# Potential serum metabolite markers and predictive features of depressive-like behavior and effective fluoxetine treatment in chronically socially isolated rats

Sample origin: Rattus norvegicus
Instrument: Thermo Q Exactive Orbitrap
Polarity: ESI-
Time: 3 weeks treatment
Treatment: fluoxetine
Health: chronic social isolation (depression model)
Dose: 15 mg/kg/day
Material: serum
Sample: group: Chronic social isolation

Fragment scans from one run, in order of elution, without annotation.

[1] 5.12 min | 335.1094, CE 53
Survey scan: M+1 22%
56.017:34 83.897:43 86.933:39 89.025:100 276.040:47

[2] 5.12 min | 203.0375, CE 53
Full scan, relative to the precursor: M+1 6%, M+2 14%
53.211:22 57.421:21 58.593:26 115.022:88 148.121:27 197.268:28 203.038:100

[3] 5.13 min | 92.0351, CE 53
57.024:35 92.035:100

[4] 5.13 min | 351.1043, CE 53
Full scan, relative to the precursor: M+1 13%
51.269:55 77.133:59 82.770:63 84.910:77 105.021:100 119.633:75 136.658:74 311.736:87

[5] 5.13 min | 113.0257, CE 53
52.283:31 57.122:38 68.996:100 99.596:34 108.766:37

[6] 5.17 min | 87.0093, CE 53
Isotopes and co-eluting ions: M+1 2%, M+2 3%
52.735:20 61.414:19 66.384:20 70.443:19 76.128:17 87.009:100

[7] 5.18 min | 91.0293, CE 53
55.350:20 63.703:22 91.029:100

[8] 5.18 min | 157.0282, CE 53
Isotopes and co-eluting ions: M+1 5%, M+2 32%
56.037:68 77.086:69 91.974:100

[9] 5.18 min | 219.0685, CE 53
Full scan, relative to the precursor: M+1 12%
89.025:30 91.975:18 115.022:81 219.069:100

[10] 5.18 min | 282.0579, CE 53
54.597:70 66.059:82 70.136:74 74.678:94 131.028:100 237.782:97

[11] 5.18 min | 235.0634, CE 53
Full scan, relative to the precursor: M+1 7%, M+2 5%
54.358:27 57.711:25 86.727:31 90.203:30 91.975:35 129.038:100 139.599:30 197.348:33 203.662:32 235.064:97

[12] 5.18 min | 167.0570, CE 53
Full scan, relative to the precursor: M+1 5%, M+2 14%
51.311:79 52.303:75 58.990:70 87.234:83 88.368:95 91.976:100 135.866:85 151.219:84
